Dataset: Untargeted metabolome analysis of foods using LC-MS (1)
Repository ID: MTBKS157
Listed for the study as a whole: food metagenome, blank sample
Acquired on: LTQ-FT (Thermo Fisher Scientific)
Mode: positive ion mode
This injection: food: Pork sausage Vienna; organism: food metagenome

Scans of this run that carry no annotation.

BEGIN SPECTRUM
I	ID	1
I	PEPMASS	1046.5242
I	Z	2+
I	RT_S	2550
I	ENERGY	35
921.3766 → 39
922.0942 → 25
930.7848 → 100
939.6785 → 97
1341.7089 → 28
1517.7482 → 62
1518.8521 → 37
1790.8390 → 42
1877.9462 → 62
1878.7820 → 34
1956.5780 → 34
1963.8529 → 27
1966.4711 → 28
1978.4210 → 95
END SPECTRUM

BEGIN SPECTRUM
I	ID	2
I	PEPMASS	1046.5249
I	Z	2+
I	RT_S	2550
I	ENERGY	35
880.8893 → 20
921.4536 → 35
930.5599 → 84
939.5167 → 93
1341.7504 → 32
1517.6884 → 52
1877.8859 → 61
1893.4457 → 58
1919.2977 → 20
1972.3849 → 23
1977.0792 → 31
1984.1307 → 20
1989.8367 → 27
1991.0206 → 100
END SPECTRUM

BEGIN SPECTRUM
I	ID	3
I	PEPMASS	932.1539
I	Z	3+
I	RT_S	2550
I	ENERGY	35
750.6069 → 21
817.0491 → 28
851.4376 → 25
878.2018 → 31
886.9764 → 54
887.6098 → 31
896.1945 → 100
917.6486 → 96
1004.6226 → 87
1259.3669 → 20
1268.4875 → 49
1315.9418 → 34
1324.9489 → 61
1984.9515 → 51
END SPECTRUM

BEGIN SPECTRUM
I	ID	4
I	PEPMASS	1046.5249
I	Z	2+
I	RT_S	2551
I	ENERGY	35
921.9578 → 6
930.8572 → 21
931.6489 → 9
940.0421 → 23
1028.9417 → 4
1341.9434 → 4
1517.7120 → 7
1518.7930 → 13
1791.9767 → 4
1878.3187 → 5
1878.9237 → 9
1879.9359 → 4
1990.0554 → 100
1990.7961 → 8
END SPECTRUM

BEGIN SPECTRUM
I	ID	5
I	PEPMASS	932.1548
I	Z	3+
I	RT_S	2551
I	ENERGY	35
878.2447 → 33
887.2593 → 73
896.2657 → 85
917.6076 → 98
1004.6279 → 100
1005.6375 → 32
1259.5120 → 46
1268.8203 → 38
1324.9629 → 50
1825.8353 → 34
1912.6101 → 38
1966.1794 → 36
1982.8370 → 41
1988.5135 → 70
END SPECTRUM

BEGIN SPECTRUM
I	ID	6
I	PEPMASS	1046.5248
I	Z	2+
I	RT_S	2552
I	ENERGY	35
921.7109 → 57
930.4475 → 80
931.1140 → 41
939.4537 → 79
940.0559 → 58
1341.8296 → 35
1517.7494 → 100
1518.7849 → 48
1632.8462 → 24
1790.7880 → 44
1791.9275 → 26
1877.9519 → 54
1878.9305 → 46
1965.1371 → 66
END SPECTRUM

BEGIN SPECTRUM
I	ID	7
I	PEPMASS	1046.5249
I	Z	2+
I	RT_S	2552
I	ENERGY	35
880.8871 → 17
887.0280 → 16
921.5522 → 70
930.4797 → 69
939.5099 → 100
1028.5139 → 16
1341.8055 → 54
1517.6924 → 83
1632.8944 → 24
1790.8925 → 43
1877.9359 → 77
1957.5978 → 28
1969.9244 → 57
1971.1105 → 31
END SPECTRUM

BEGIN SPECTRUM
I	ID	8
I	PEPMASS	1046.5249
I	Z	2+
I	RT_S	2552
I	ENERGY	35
921.9224 → 54
930.8628 → 100
931.6573 → 17
939.8499 → 79
940.5515 → 25
1342.7400 → 20
1517.7988 → 33
1518.6998 → 59
1519.6517 → 20
1790.9698 → 22
1792.0345 → 22
1878.8586 → 52
1880.0226 → 16
1995.7572 → 28
END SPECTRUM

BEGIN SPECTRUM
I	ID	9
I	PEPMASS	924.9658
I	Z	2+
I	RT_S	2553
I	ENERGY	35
361.1418 → 6
708.0536 → 6
806.3220 → 9
809.1515 → 8
814.9459 → 11
815.6031 → 8
824.3416 → 10
844.5808 → 6
849.5934 → 15
858.6976 → 100
867.6508 → 98
1373.6246 → 27
1374.6288 → 11
1646.7869 → 6
END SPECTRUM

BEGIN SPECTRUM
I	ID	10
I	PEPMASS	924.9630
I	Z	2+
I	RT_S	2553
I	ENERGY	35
805.9208 → 14
808.9843 → 6
814.9175 → 21
823.8797 → 10
844.9240 → 5
849.4825 → 19
858.4711 → 100
867.4601 → 86
906.9947 → 7
1242.6871 → 6
1274.6229 → 5
1373.6798 → 36
1488.6682 → 6
1646.6832 → 9
END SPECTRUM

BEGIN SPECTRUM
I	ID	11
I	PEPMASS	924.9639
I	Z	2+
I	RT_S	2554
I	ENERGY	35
748.3975 → 6
805.9222 → 7
815.1691 → 17
823.9125 → 9
824.5559 → 8
836.3632 → 6
849.6363 → 18
858.6680 → 100
867.6380 → 91
907.2380 → 7
1373.6752 → 22
1374.5990 → 15
1646.7618 → 7
1818.2684 → 7
END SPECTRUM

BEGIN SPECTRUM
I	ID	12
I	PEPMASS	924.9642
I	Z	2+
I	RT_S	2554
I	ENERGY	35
748.4437 → 6
805.9122 → 9
809.0290 → 9
815.0266 → 19
823.9988 → 17
844.9587 → 5
849.5214 → 20
853.5808 → 6
858.4330 → 82
867.4379 → 100
1242.5491 → 5
1373.7706 → 39
1488.9969 → 5
1646.8206 → 13
END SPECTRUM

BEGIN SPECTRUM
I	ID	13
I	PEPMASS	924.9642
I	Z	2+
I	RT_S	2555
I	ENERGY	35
806.6040 → 11
815.3677 → 23
824.4731 → 14
845.4630 → 8
849.8061 → 17
850.5989 → 8
858.8626 → 88
859.5303 → 24
867.5196 → 10
868.2346 → 100
1243.7622 → 8
1373.6613 → 10
1374.6975 → 36
1375.7930 → 7
END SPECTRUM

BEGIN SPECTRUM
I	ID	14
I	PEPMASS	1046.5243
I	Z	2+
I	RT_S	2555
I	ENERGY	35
922.1318 → 56
931.2137 → 100
939.7993 → 26
940.4481 → 80
1342.8247 → 28
1517.7350 → 30
1518.7227 → 57
1791.8347 → 34
1878.7180 → 65
1879.9347 → 22
1937.5037 → 29
1940.7792 → 31
1966.3033 → 56
1987.1571 → 20
END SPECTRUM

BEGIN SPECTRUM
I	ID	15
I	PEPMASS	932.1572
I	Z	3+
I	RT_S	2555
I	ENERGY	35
759.6806 → 19
860.3947 → 19
887.0576 → 34
896.1326 → 54
917.6193 → 51
920.4387 → 21
1004.5588 → 58
1259.3845 → 19
1268.0104 → 19
1268.7615 → 22
1324.5602 → 22
1904.6310 → 18
1985.3414 → 100
1996.8475 → 49
END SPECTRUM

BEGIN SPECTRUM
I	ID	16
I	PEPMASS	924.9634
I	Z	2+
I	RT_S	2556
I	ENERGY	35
805.8362 → 7
814.8364 → 11
815.6576 → 8
824.2386 → 15
845.1919 → 5
849.7125 → 16
853.5883 → 10
858.6366 → 93
867.6473 → 100
907.3261 → 8
1373.6714 → 21
1374.5892 → 11
1488.6555 → 7
1646.6898 → 6
END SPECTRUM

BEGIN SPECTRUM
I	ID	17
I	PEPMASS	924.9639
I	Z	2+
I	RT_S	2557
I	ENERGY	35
361.0987 → 4
805.8943 → 10
809.0769 → 6
814.8578 → 17
823.9478 → 13
844.7802 → 5
849.4136 → 19
858.4570 → 100
867.4413 → 96
1242.7087 → 6
1274.7872 → 6
1373.7400 → 37
1488.7260 → 8
1646.7766 → 9
END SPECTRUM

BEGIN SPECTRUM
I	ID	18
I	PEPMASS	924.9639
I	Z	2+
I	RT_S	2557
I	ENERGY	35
765.9555 → 7
806.2599 → 12
815.4056 → 10
824.2816 → 11
849.9576 → 14
854.4047 → 5
859.0236 → 94
868.0410 → 100
907.9273 → 5
1373.6094 → 6
1374.6735 → 25
1375.3843 → 7
1490.6534 → 5
1647.7479 → 7
END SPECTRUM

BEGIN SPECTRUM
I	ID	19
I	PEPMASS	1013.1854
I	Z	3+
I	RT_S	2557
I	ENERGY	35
963.3149 → 12
1037.7590 → 13
1085.7216 → 15
1315.7792 → 14
1324.6400 → 33
1388.7657 → 15
1873.8156 → 28
1913.8649 → 100
1967.0123 → 16
1971.4950 → 59
1975.6444 → 19
1986.8778 → 15
1988.6976 → 49
1997.4167 → 53
END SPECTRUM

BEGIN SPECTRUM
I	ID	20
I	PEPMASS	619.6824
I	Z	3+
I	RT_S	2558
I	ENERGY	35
368.2424 → 9
396.2870 → 15
595.7798 → 7
596.5395 → 20
600.3625 → 6
731.5279 → 100
732.2155 → 63
749.5908 → 10
767.2980 → 12
781.7532 → 15
788.2441 → 8
845.1494 → 20
845.9812 → 12
995.4587 → 6
END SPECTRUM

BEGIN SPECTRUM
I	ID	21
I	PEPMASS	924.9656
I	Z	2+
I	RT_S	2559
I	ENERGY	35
749.3467 → 6
815.3560 → 8
824.4241 → 16
849.9604 → 16
853.8350 → 8
858.8254 → 80
859.5104 → 27
868.1370 → 100
1243.5674 → 8
1373.6665 → 7
1374.6487 → 23
1489.8190 → 7
1647.3988 → 6
1691.9113 → 7
END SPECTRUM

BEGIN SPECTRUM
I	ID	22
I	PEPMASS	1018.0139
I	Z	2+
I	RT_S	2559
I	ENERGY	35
893.0980 → 12
902.0204 → 20
911.0299 → 35
1341.7736 → 17
1460.7477 → 42
1461.6505 → 20
1733.9860 → 17
1820.8446 → 29
1821.9080 → 22
1934.2219 → 25
1943.9518 → 17
1955.8831 → 15
1986.2584 → 10
1989.0081 → 100
END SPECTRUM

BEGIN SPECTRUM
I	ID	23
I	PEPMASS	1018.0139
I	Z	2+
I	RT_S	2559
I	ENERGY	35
902.0765 → 12
911.0674 → 22
999.8271 → 7
1003.3459 → 7
1168.7466 → 6
1214.5215 → 7
1361.9486 → 8
1460.7135 → 27
1733.7670 → 9
1820.7830 → 20
1882.4200 → 9
1943.5129 → 8
1990.5177 → 100
1996.4296 → 7
END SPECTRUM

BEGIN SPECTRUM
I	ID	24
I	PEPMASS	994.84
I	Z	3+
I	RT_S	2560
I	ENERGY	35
1160.8359 → 18
1190.9723 → 14
1230.9281 → 22
1240.0022 → 53
1278.1067 → 13
1287.5963 → 39
1296.5465 → 100
1297.3119 → 18
1360.0670 → 28
1360.8306 → 66
1417.9960 → 35
1418.8344 → 13
1787.8053 → 13
1940.9264 → 14
END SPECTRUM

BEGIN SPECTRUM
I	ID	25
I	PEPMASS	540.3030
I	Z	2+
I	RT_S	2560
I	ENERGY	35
279.1591 → 11
370.1645 → 17
461.0483 → 51
466.0081 → 90
475.0198 → 90
484.0381 → 100
517.6038 → 12
531.6098 → 59
532.5092 → 11
710.6333 → 21
781.5659 → 33
782.6268 → 12
801.5225 → 56
802.5250 → 23
END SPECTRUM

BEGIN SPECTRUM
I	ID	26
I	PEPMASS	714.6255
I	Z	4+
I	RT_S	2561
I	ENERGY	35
647.0596 → 71
681.1528 → 34
685.4941 → 67
688.1763 → 39
692.7203 → 100
773.8162 → 60
851.4927 → 28
889.5173 → 40
950.1229 → 28
1006.9138 → 73
1056.3118 → 48
1212.5024 → 26
1943.7557 → 50
1996.1840 → 61
END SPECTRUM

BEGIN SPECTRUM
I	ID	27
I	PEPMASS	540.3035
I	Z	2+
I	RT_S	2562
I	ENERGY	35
370.1747 → 19
418.5084 → 11
460.8745 → 27
466.0509 → 74
475.0139 → 71
484.0466 → 100
531.5600 → 41
563.3900 → 11
673.4490 → 15
710.6137 → 19
781.5284 → 18
782.6642 → 10
801.5132 → 54
802.5399 → 17
END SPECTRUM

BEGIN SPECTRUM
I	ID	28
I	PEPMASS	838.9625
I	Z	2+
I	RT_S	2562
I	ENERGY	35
733.9728 → 22
734.6864 → 20
782.7410 → 100
820.9335 → 17
932.6102 → 20
1131.8362 → 20
1183.8340 → 28
1184.7808 → 17
1244.6443 → 45
1245.7411 → 24
1254.6477 → 29
1255.7833 → 24
1466.7310 → 37
1467.8796 → 23
END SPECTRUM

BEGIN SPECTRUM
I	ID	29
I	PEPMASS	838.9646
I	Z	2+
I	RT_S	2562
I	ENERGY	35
733.9402 → 38
734.7815 → 15
744.1801 → 20
773.9273 → 18
782.7986 → 100
821.5701 → 27
932.6937 → 38
1131.4618 → 31
1183.7002 → 40
1244.7104 → 59
1254.6703 → 40
1255.6798 → 21
1372.6605 → 23
1466.8086 → 43
END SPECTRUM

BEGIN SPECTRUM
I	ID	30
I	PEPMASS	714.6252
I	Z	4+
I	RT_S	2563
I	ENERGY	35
647.0930 → 65
681.1650 → 23
685.6627 → 54
692.6710 → 100
770.8729 → 26
773.4575 → 23
774.0839 → 52
808.8172 → 37
889.4600 → 24
923.2054 → 23
1006.6547 → 42
1056.2725 → 32
1212.7001 → 22
1846.6272 → 35
END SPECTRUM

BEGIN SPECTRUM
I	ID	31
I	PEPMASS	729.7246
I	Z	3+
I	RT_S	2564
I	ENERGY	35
662.7000 → 100
663.8776 → 4
675.7227 → 3
831.4050 → 27
832.1497 → 3
888.1522 → 3
993.3292 → 14
994.1772 → 3
1847.6132 → 4
1929.5217 → 13
1967.9045 → 13
1974.8575 → 36
1988.3430 → 17
1998.1764 → 10
END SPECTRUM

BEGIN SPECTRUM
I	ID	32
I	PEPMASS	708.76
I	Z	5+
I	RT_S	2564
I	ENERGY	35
503.5627 → 20
634.4736 → 94
670.1276 → 25
680.2169 → 23
751.1569 → 18
781.4471 → 57
782.1160 → 29
784.5762 → 35
813.2741 → 18
816.1751 → 18
839.6339 → 16
845.2415 → 55
845.8550 → 100
906.8073 → 24
END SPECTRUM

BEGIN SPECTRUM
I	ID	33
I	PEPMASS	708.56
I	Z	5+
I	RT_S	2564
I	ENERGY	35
503.4424 → 13
634.5050 → 36
670.1444 → 23
680.1296 → 15
726.9348 → 23
750.9780 → 15
751.6405 → 15
781.6954 → 52
845.6858 → 100
883.5864 → 15
970.9061 → 15
1900.3829 → 13
1934.5686 → 67
1967.3358 → 14
END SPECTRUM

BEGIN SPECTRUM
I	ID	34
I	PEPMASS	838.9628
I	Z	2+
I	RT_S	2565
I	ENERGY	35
494.2984 → 17
733.9334 → 31
782.6539 → 100
785.7908 → 18
794.7113 → 34
932.5933 → 21
1131.5527 → 18
1183.7804 → 33
1244.6718 → 48
1245.5680 → 14
1254.7512 → 35
1255.9124 → 15
1466.8296 → 47
1467.7740 → 19
END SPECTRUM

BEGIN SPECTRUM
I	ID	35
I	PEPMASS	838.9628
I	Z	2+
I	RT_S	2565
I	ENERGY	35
433.3641 → 19
734.1359 → 32
782.7951 → 100
805.0289 → 18
932.6021 → 27
1131.6038 → 21
1183.6843 → 31
1184.7751 → 24
1244.5660 → 40
1245.7233 → 26
1254.4536 → 35
1255.5660 → 26
1466.8021 → 45
1467.8146 → 25
END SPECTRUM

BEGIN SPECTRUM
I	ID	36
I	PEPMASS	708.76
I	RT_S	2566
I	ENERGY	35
446.4390 → 13
503.4380 → 33
527.8784 → 11
563.5971 → 17
576.8870 → 11
586.4290 → 11
634.5928 → 100
635.7335 → 12
652.9816 → 10
654.6063 → 12
669.9201 → 25
670.5735 → 10
677.0479 → 25
680.3303 → 38
END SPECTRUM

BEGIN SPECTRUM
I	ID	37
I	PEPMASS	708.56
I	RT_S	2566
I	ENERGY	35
417.3166 → 25
503.6098 → 67
563.5093 → 23
576.8995 → 21
625.5273 → 22
629.9274 → 36
634.4681 → 100
635.2196 → 28
636.1034 → 25
670.1512 → 41
676.7225 → 24
680.2446 → 55
690.3013 → 37
699.5871 → 31
END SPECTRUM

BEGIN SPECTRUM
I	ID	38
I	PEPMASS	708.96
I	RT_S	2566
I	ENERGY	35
503.5842 → 52
504.5540 → 26
629.9290 → 78
634.7388 → 100
636.6022 → 26
652.8580 → 35
662.9265 → 36
670.1223 → 42
676.9061 → 52
680.0178 → 29
680.6194 → 24
694.6651 → 28
698.1536 → 54
699.5057 → 24
END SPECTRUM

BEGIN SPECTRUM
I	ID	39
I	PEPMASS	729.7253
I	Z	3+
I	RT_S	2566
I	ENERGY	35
662.7123 → 100
690.9286 → 5
710.4495 → 5
830.6238 → 5
831.3502 → 21
993.2946 → 23
994.2519 → 5
1844.7571 → 8
1909.6898 → 8
1936.9266 → 6
1945.9840 → 4
1969.0868 → 40
1973.3746 → 32
1986.5250 → 9
END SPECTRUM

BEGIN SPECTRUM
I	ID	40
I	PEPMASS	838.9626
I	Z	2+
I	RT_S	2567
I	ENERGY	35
433.2076 → 28
734.1061 → 41
773.9234 → 17
782.6223 → 100
794.7158 → 20
821.4717 → 26
932.5768 → 17
1131.6965 → 22
1183.7803 → 26
1244.5907 → 31
1254.7930 → 43
1449.4131 → 16
1466.8196 → 32
1467.8322 → 27
END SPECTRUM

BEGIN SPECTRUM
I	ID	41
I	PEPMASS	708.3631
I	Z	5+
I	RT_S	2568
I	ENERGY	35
503.4370 → 17
634.5639 → 85
670.1128 → 26
680.2731 → 20
690.6905 → 25
781.6765 → 86
800.2092 → 17
816.1918 → 28
839.4626 → 23
845.5935 → 100
846.4382 → 33
906.6816 → 17
970.8725 → 16
1005.4193 → 17
END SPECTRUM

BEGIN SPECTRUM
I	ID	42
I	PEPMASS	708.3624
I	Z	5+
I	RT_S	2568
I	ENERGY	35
503.5585 → 21
586.7297 → 15
634.4432 → 57
635.2208 → 14
670.0877 → 16
751.2316 → 33
777.3466 → 14
781.5397 → 43
783.9759 → 19
815.7773 → 16
845.5413 → 100
846.5955 → 11
932.7779 → 12
1999.9504 → 27
END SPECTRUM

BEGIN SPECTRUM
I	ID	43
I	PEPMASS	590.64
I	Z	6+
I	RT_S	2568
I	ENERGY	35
372.8087 → 22
503.6141 → 26
528.0601 → 19
622.0165 → 33
625.6583 → 82
634.3167 → 25
635.1816 → 27
654.5162 → 29
670.0460 → 54
680.2211 → 58
705.3769 → 26
845.4034 → 26
1986.8502 → 100
1992.9657 → 28
END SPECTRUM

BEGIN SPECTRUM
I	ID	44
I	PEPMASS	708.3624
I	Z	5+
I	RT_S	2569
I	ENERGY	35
503.4323 → 31
634.4964 → 88
670.0840 → 25
750.7668 → 20
781.6889 → 53
783.9741 → 26
784.7357 → 19
815.9018 → 25
816.5718 → 17
839.7473 → 21
845.4645 → 100
846.1414 → 46
1005.6556 → 17
1994.4558 → 43
END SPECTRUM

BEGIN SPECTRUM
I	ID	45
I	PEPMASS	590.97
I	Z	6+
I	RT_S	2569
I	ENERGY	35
503.5026 → 30
563.8079 → 28
567.2266 → 17
621.7647 → 19
625.6091 → 100
634.4839 → 62
669.9623 → 19
677.0178 → 17
680.3995 → 54
681.7256 → 18
705.3631 → 17
845.7957 → 24
1980.3607 → 27
1988.5060 → 37
END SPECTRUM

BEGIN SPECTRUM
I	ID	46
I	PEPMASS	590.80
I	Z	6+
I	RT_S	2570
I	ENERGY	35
563.9290 → 49
567.1940 → 44
621.8566 → 22
625.4286 → 83
629.8843 → 21
634.5790 → 100
636.0131 → 22
670.0026 → 34
680.2974 → 54
681.6586 → 24
705.4893 → 30
726.6444 → 24
728.8179 → 26
781.4307 → 27
END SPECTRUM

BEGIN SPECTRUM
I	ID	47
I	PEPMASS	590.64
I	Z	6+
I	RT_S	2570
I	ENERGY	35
417.0455 → 18
503.4752 → 23
564.2143 → 28
566.9855 → 19
622.2930 → 36
625.5494 → 100
630.2469 → 20
634.6110 → 48
670.1193 → 18
676.9120 → 17
680.3191 → 31
705.6562 → 20
1948.9393 → 23
1978.4572 → 20
END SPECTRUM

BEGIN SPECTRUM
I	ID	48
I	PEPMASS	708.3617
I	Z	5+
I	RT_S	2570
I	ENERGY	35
503.4290 → 28
634.5759 → 82
670.1984 → 32
680.3914 → 23
696.6940 → 23
751.2187 → 24
781.6011 → 45
811.3541 → 24
816.0679 → 38
845.4706 → 100
846.1978 → 46
883.7510 → 29
1906.0135 → 26
1978.8082 → 60
END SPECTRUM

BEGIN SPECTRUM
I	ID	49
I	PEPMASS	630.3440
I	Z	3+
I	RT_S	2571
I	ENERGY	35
523.5560 → 2
554.5847 → 100
595.9935 → 2
661.6125 → 4
726.2219 → 2
831.2689 → 31
END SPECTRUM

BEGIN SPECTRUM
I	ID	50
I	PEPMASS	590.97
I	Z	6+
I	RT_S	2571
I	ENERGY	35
503.5054 → 29
527.9300 → 20
564.3734 → 23
567.2059 → 45
621.8894 → 48
625.4987 → 100
634.5607 → 83
670.1027 → 32
680.4001 → 68
681.8781 → 38
705.3626 → 40
751.6760 → 19
845.4705 → 22
1987.3346 → 19
END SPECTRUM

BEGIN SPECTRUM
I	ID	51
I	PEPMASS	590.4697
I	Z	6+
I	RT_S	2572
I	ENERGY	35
417.3242 → 12
503.5282 → 15
550.9662 → 12
563.6981 → 28
621.9002 → 15
625.5203 → 100
634.6440 → 65
654.4278 → 13
669.9482 → 13
680.4506 → 23
705.3530 → 18
1939.3351 → 72
1989.6915 → 22
1992.1864 → 19
END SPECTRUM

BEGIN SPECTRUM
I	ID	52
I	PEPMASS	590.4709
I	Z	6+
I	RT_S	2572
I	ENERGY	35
446.6151 → 25
581.9460 → 34
621.9993 → 38
625.5226 → 100
634.5178 → 86
649.4012 → 28
670.1196 → 24
677.0535 → 22
680.3333 → 77
681.7654 → 28
705.4860 → 30
781.5412 → 41
845.3711 → 38
1900.8522 → 25
END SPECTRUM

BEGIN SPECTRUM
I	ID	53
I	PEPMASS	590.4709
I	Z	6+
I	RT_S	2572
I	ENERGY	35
503.5003 → 21
563.7008 → 18
621.8806 → 19
625.5682 → 100
634.5186 → 71
670.2836 → 22
680.3755 → 37
682.3660 → 17
728.3306 → 18
750.7221 → 17
845.4194 → 15
880.0943 → 15
1879.0221 → 21
1955.9149 → 22
END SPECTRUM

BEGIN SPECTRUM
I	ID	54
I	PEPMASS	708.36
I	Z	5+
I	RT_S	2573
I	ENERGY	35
503.6548 → 17
634.5065 → 58
670.2400 → 36
751.0390 → 29
777.1236 → 19
781.4681 → 62
800.3027 → 15
811.4224 → 28
815.5894 → 20
839.7849 → 17
845.6477 → 100
970.7191 → 17
1006.5980 → 13
1999.7667 → 24
END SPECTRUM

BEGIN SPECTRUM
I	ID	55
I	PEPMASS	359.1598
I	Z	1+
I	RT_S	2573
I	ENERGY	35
331.2216 → 100
END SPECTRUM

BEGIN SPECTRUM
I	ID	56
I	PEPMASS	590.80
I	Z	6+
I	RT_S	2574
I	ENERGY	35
563.7692 → 12
567.4706 → 8
578.6395 → 8
621.8942 → 8
625.4807 → 33
634.4456 → 22
636.0693 → 8
669.9907 → 8
680.3515 → 15
705.4294 → 11
751.3163 → 15
1939.8339 → 100
1949.0072 → 20
1974.8922 → 24
END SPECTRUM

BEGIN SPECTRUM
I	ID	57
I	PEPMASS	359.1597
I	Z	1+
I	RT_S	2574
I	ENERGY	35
331.2001 → 100
332.2641 → 5
END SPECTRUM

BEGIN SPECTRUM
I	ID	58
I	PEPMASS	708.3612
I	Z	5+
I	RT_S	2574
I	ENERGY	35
503.4436 → 25
634.4147 → 58
680.4459 → 14
750.8978 → 18
777.2092 → 21
781.5040 → 80
784.5939 → 14
800.1005 → 22
811.4600 → 21
815.9658 → 25
839.2156 → 13
845.5904 → 100
883.5498 → 15
1749.4358 → 31
END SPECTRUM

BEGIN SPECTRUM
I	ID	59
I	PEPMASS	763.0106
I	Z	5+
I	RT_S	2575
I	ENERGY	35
730.2014 → 10
751.0898 → 4
845.0338 → 4
852.0414 → 9
880.3214 → 18
894.0037 → 3
911.0410 → 11
912.3868 → 100
950.6081 → 6
969.4681 → 5
1915.4578 → 10
1930.2048 → 3
1995.2362 → 4
1998.4457 → 3
END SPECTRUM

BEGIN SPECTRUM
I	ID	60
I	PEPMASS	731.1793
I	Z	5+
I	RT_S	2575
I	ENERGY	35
560.1760 → 54
634.4966 → 44
663.2296 → 65
694.7007 → 36
705.3080 → 32
708.7562 → 33
781.5903 → 100
845.3513 → 98
846.1625 → 83
867.9943 → 74
884.4851 → 36
1887.4359 → 60
1990.9110 → 41
1991.9630 → 31
END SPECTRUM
